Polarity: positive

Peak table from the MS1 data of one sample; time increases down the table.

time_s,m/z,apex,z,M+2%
1048,541.553,2.5e1,-,-
1048,677.693,2.4e1,-,-
1048,663.473,3.9e1,-,-
1048,534.507,3.8e1,-,-
1048,652.684,3.7e1,-,-
1048,750.533,3.7e1,-,-
1048,689.534,3.2e1,-,-
1048,625.658,2.3e1,-,-
1048,571.496,1.9e1,-,-
1049,620.615,7.2e1,1,-
1049,594.606,7.0e1,-,-
1049,606.604,6.9e1,-,-
1049,582.593,6.0e1,-,-
1049,508.489,3.1e1,-,-
1049,560.529,2.9e1,-,-
1049,670.630,2.4e1,-,-
1049,521.485,2.4e1,-,-
1049,487.379,2.3e1,-,-
1049,391.295,1.7e1,-,-
1049,129.995,1.6e1,-,-
1049,554.572,4.8e1,1,-
1049,662.667,4.6e1,-,-
1049,575.449,2.9e1,-,-
1049,570.594,2.6e1,-,-
1049,702.695,2.3e1,-,-
1050,646.636,5.1e1,-,-
1050,588.557,4.4e1,-,-
1050,217.112,3.7e1,-,-
1050,586.536,3.6e1,-,-
1050,674.675,3.3e1,-,-
1050,445.318,3.2e1,-,-
1050,672.656,2.7e1,-,-
1050,692.708,2.5e1,-,-
1050,535.504,2.4e1,-,-
1050,498.502,2.9e1,-,-
1050,539.538,2.6e1,-,-
1050,696.653,2.3e1,-,-
1050,561.523,2.3e1,-,-
1050,482.468,2.2e1,-,-
1050,705.524,2.0e1,-,-
1050,541.454,1.9e1,-,-
1050,513.423,1.8e1,-,-
1051,566.570,6.4e1,1,-
1051,661.474,4.6e1,-,-
1051,704.702,2.7e1,-,-
1051,494.468,2.4e1,-,-
1051,583.598,2.3e1,-,-
1051,509.494,2.2e1,-,-
1051,331.212,2.2e1,-,-
1051,686.444,1.9e1,-,-
1051,632.614,5.7e1,-,-
1051,590.564,4.9e1,-,-
1051,648.655,4.7e1,-,-
1051,562.537,4.5e1,-,-
1051,526.542,4.1e1,-,-
1051,510.505,3.5e1,-,-
1051,658.627,3.2e1,-,-
1051,621.630,2.8e1,-,-
1051,698.667,2.2e1,-,-
1051,473.238,2.1e1,-,-
1051,679.698,2.0e1,-,-
1052,564.549,5.9e1,1,-
1052,618.598,5.6e1,-,-
1052,568.588,4.5e1,-,-
1052,595.600,3.3e1,-,-
1052,445.324,2.8e1,-,-
1052,552.552,6.0e1,-,-
1052,648.643,5.4e1,-,-
1052,660.647,5.1e1,-,-
1052,540.553,4.5e1,-,-
1052,532.498,2.7e1,-,-
1052,654.591,2.3e1,-,-
1052,675.662,2.1e1,-,-
1052,339.347,2.0e1,-,-
1052,700.686,1.8e1,-,-
1052,513.417,1.7e1,-,-
1052,517.437,1.6e1,-,-
1052,466.437,1.6e1,-,-
1053,634.635,6.3e1,-,-
1053,580.592,6.2e1,-,-
1053,182.195,5.9e1,-,-
1053,576.555,4.9e1,-,-
1053,630.594,4.8e1,-,-
1053,685.468,3.9e1,-,-
1053,666.699,2.9e1,-,-
1053,716.704,1.9e1,-,-
1053,504.448,1.8e1,-,-
1053,687.672,1.7e1,-,-
1053,514.538,1.6e1,-,-
1053,622.632,6.3e1,-,-
1053,593.583,3.4e1,-,-
1053,531.449,3.1e1,-,-
1053,652.672,3.0e1,-,-
1053,492.450,2.2e1,-,-
1053,570.601,2.0e1,-,-
1054,564.560,5.1e1,-,-
1054,624.643,4.3e1,-,-
1054,674.663,3.7e1,-,-
1054,406.334,3.2e1,-,-
1054,642.594,3.0e1,-,-
1054,594.604,6.1e1,-,-
1054,102.128,2.6e1,-,-
1054,112.091,2.4e1,-,-
1054,341.273,2.0e1,-,-
1054,747.570,1.6e1,-,-
1055,620.624,5.2e1,-,-
1055,443.334,3.6e1,-,-
1055,520.484,3.1e1,-,-
1055,519.465,2.4e1,-,-
1055,551.535,2.2e1,-,-
1055,708.518,1.8e1,-,-
1055,650.664,4.2e1,-,-
1055,486.269,3.7e1,-,-
1055,445.326,2.9e1,-,-
1055,533.374,2.1e1,-,-
1055,546.513,2.1e1,-,-
1055,707.510,1.9e1,-,-
1055,663.681,1.8e1,-,-
1055,571.488,1.7e1,-,-
1056,592.579,4.7e1,-,-
1056,313.241,3.3e1,-,-
1056,633.617,2.8e1,-,-
1056,560.526,2.6e1,-,-
1056,399.306,2.5e1,-,-
1056,190.992,2.4e1,-,-
1056,639.685,1.9e1,-,-
1056,357.268,5.4e1,-,-
1056,385.307,3.6e1,-,-
1056,600.543,3.0e1,-,-
1056,232.017,2.3e1,-,-
1056,533.494,2.3e1,-,-
1056,671.640,1.7e1,-,-
1057,764.547,2.8e1,-,-
1057,702.691,2.2e1,-,-
1057,692.719,2.1e1,-,-
1057,763.534,2.0e1,-,-
1057,653.689,1.6e1,-,-
1057,524.526,3.8e1,-,-
1057,538.534,3.5e1,-,-
1057,430.917,3.4e1,-,-
1057,469.931,2.3e1,-,-
1057,494.464,2.3e1,-,-
1057,371.282,2.0e1,-,-
1057,570.494,2.0e1,-,-
1057,498.902,1.7e1,-,-
1058,534.496,3.6e1,-,-
1058,591.586,2.4e1,-,-
1058,665.689,2.1e1,-,-
1058,714.682,2.1e1,-,-
1058,542.571,2.1e1,-,-
1058,147.991,1.7e1,-,-
1058,592.592,6.0e1,-,-
1058,158.970,4.9e1,-,-
1058,611.636,2.9e1,-,-
1058,750.526,2.6e1,1,-
1058,413.270,2.4e1,-,-
1058,705.541,2.3e1,-,-
1058,675.664,2.0e1,-,-
1058,514.538,1.9e1,-,-
1058,529.441,1.7e1,-,-
1059,638.668,4.3e1,-,-
1059,621.625,3.8e1,-,-
1059,399.316,2.2e1,-,-
1059,613.531,2.0e1,-,-
1059,570.613,1.9e1,-,-
1059,662.657,4.6e1,-,-
1059,217.107,3.5e1,-,-
1059,129.991,3.4e1,-,-
1059,510.512,3.2e1,-,-
1059,577.554,2.9e1,-,-
1059,656.619,2.7e1,-,-
1059,473.234,2.4e1,-,-
1059,684.629,2.3e1,-,-
1059,541.553,2.0e1,-,-
1060,636.650,5.0e1,-,-
1060,663.488,3.6e1,-,-
1060,401.293,3.5e1,-,-
1060,546.505,3.2e1,-,-
1060,494.475,2.8e1,-,-
1060,508.496,2.7e1,-,-
1060,489.361,1.7e1,-,-
1060,273.170,1.6e1,-,-
1060,566.566,6.6e1,1,-
1060,366.327,1.9e1,-,-
1061,594.602,7.3e1,1,-
1061,564.554,5.8e1,-,-
1061,604.580,5.6e1,-,-
1061,568.574,5.5e1,-,-
1061,540.558,4.6e1,-,-
1061,672.651,3.9e1,-,-
1061,563.539,3.2e1,-,-
1061,553.555,2.7e1,-,-
1061,503.412,2.3e1,-,-
1061,528.422,2.2e1,-,-
1061,704.715,2.1e1,-,-
1061,541.451,2.0e1,-,-
1061,304.978,1.7e1,-,-
1061,733.552,1.6e1,-,-
1061,580.591,6.2e1,-,-
1061,652.684,3.4e1,-,-
1061,547.505,2.9e1,-,-
1061,668.607,1.8e1,-,-
1062,604.590,5.3e1,-,-
1062,590.573,5.3e1,-,-
1062,538.543,4.9e1,-,-
1062,524.518,3.7e1,-,-
1062,508.485,3.2e1,-,-
1062,586.541,2.5e1,-,-
1062,649.475,2.2e1,-,-
1062,608.619,6.9e1,-,-
1062,552.555,6.8e1,-,-
1062,578.571,6.1e1,-,-
1062,576.557,5.4e1,-,-
1062,633.629,2.9e1,-,-
1062,549.522,2.8e1,-,-
1062,556.586,2.3e1,-,-
1062,570.482,2.2e1,-,-
1062,728.710,1.8e1,-,-
1063,662.660,5.5e1,-,-
1063,676.681,4.3e1,-,-
1063,644.616,3.9e1,-,-
1063,595.608,3.6e1,-,-
1063,526.549,3.4e1,-,-
1063,512.519,3.4e1,-,-
1063,686.665,3.3e1,-,-
1063,385.301,2.8e1,-,-
1063,708.514,2.4e1,-,-
1063,539.539,2.3e1,-,-
1063,620.618,6.7e1,-,-
1063,606.597,6.5e1,-,-
1063,562.545,4.9e1,-,-
1063,554.567,4.8e1,-,-
1063,650.668,4.4e1,-,-
1063,602.566,4.4e1,-,-
1063,607.606,4.3e1,-,-
1063,624.656,4.2e1,-,-
1063,593.593,3.7e1,-,-
1063,635.637,3.2e1,-,-
1063,533.477,2.9e1,-,-
1063,627.583,2.6e1,-,-
1063,763.548,2.5e1,-,-
1063,511.507,2.0e1,-,-
1063,517.444,1.9e1,-,-
1063,498.517,1.9e1,-,-
1064,630.596,4.9e1,-,-
1064,574.537,4.3e1,-,-
1064,688.681,3.1e1,-,-
1064,628.587,3.0e1,-,-
1064,694.500,2.8e1,-,-
1064,406.339,2.7e1,-,-
1064,530.473,2.0e1,-,-
1064,495.468,1.8e1,-,-
1064,716.709,1.8e1,-,-
1064,565.438,1.5e1,-,-
1064,580.584,6.5e1,-,-
1064,610.629,5.6e1,-,-
1064,648.656,5.1e1,-,-
1064,535.510,2.9e1,-,-
1064,692.718,2.6e1,-,-
1064,712.656,2.1e1,-,-
1065,552.549,5.4e1,-,-
1065,636.655,4.9e1,-,-
1065,690.693,4.4e1,-,-
1065,226.961,4.3e1,-,-
1065,588.555,4.1e1,-,-
1065,591.564,3.7e1,-,-
1065,522.506,3.5e1,-,-
1065,621.615,3.3e1,-,-
1065,718.735,2.3e1,-,-
1065,518.468,2.2e1,-,-
1066,622.635,6.7e1,-,-
1066,646.632,5.3e1,-,-
1066,568.592,4.3e1,-,-
1066,560.519,4.0e1,-,-
1066,551.543,3.0e1,-,-
1066,618.604,5.9e1,-,-
1066,548.518,4.2e1,-,-
1066,630.604,4.0e1,-,-
1066,614.562,3.0e1,-,-
1066,589.545,2.7e1,-,-
1066,708.528,2.1e1,-,-
1067,592.583,6.1e1,-,-
1067,582.599,5.4e1,-,-
1067,562.535,5.1e1,-,-
1067,650.677,4.7e1,-,-
1067,508.486,3.9e1,-,-
1067,575.527,2.8e1,-,-
1067,661.648,2.6e1,-,-
1067,507.472,2.6e1,-,-
1067,505.453,1.9e1,-,-
1067,504.461,1.7e1,-,-
1067,596.615,5.8e1,-,-
1067,616.587,4.2e1,-,-
1067,443.341,2.4e1,-,-
1068,582.606,5.7e1,-,-
1068,666.705,3.1e1,-,-
1068,545.484,2.3e1,-,-
1068,492.457,1.6e1,-,-
1069,745.618,3.3e1,-,-
1069,505.848,2.4e1,-,-
1069,625.671,2.3e1,-,-
1069,152.959,6.6e1,-,-
1069,103.509,6.1e1,-,-
1069,109.968,3.8e1,-,-
1069,538.215,3.1e1,-,-
1069,399.819,2.5e1,-,-
1070,183.972,6.7e1,-,-
1070,284.911,5.8e1,-,-
1070,404.801,4.8e1,-,-
1070,178.997,4.3e1,-,-
1070,145.935,4.6e1,-,-
1070,283.915,3.9e1,-,-
1070,506.718,2.5e1,-,-
1070,180.000,1.9e1,-,-
1071,358.821,4.7e1,-,-
1071,163.994,2.6e1,-,-
1071,149.995,1.9e1,-,-
1071,109.022,1.6e1,-,-
1072,239.896,5.7e1,-,-
1072,126.969,4.5e1,-,-
1072,130.014,2.4e1,-,-
1072,254.915,6.3e1,-,-
1072,153.988,3.1e1,-,-
1072,291.870,1.7e1,-,-
1073,254.920,5.5e1,-,-
1073,353.840,2.5e1,-,-
1073,139.927,2.5e1,-,-
1073,174.959,6.6e1,-,-
1073,133.934,3.6e1,-,-
1073,313.818,3.6e1,-,-
1073,144.983,2.0e1,-,-
1074,213.895,7.1e1,-,-
1074,253.915,4.3e1,-,-
1074,370.839,3.7e1,-,-
1074,410.778,1.6e1,-,-
1075,112.963,4.6e1,-,-
1075,139.995,3.2e1,-,-
1076,275.889,6.6e1,-,-
1076,158.004,2.7e1,-,-
1076,146.981,2.3e1,-,-
1076,494.820,3.6e1,-,-
1076,110.523,3.3e1,-,-
1076,109.023,2.6e1,-,-
1077,169.983,7.1e1,-,-
1077,156.973,5.5e1,-,-
1077,184.988,4.1e1,-,-
1077,300.909,4.0e1,-,-
1077,144.985,2.6e1,-,-
1077,180.994,2.4e1,-,-
1077,277.876,2.0e1,-,-
1077,174.966,1.6e1,-,-
1077,114.973,6.2e1,-,-
1077,282.914,3.1e1,-,-
1077,125.970,2.5e1,-,-
1077,131.976,2.5e1,-,-
1078,304.894,5.1e1,-,-
1078,299.914,4.8e1,-,-
1078,149.958,4.8e1,-,-
1078,512.819,2.2e1,-,-
1078,259.893,5.3e1,-,-
1078,185.925,1.7e1,-,-
1079,147.973,6.8e1,-,-
1079,480.724,2.9e1,-,-
1079,140.999,1.8e1,-,-
1079,142.966,6.7e1,-,-
1079,184.991,3.1e1,-,-
1080,453.791,5.4e1,-,-
1081,363.800,5.4e1,-,-
1081,285.901,3.0e1,-,-
1081,117.940,2.5e1,-,-
1081,137.970,1.8e1,-,-
1081,363.797,6.0e1,-,-
1081,275.899,4.9e1,-,-
1081,304.899,3.8e1,-,-
1081,180.998,1.8e1,-,-
1082,318.800,2.6e1,-,-
1082,509.730,2.1e1,-,-
1082,305.899,1.7e1,-,-
1083,299.909,2.6e1,-,-
1083,409.801,1.7e1,-,-
1083,148.471,1.6e1,-,-
1083,494.821,1.6e1,-,-
1083,276.905,2.5e1,-,-
1083,525.719,2.1e1,-,-
1084,184.987,2.7e1,-,-
1084,183.993,1.9e1,-,-
1085,509.718,2.5e1,-,-
1085,140.960,2.4e1,-,-
1086,408.793,7.2e1,-,-
1086,304.894,4.6e1,-,-
1086,256.897,2.9e1,-,-
1087,158.006,1.7e1,-,-
1087,114.971,6.6e1,-,-
1087,509.725,2.4e1,-,-
1088,159.973,6.6e1,-,-
1088,112.021,1.7e1,-,-
1089,217.868,1.6e1,-,-
1090,145.936,3.7e1,-,-
1090,480.728,2.3e1,-,-
1091,111.973,6.1e1,-,-
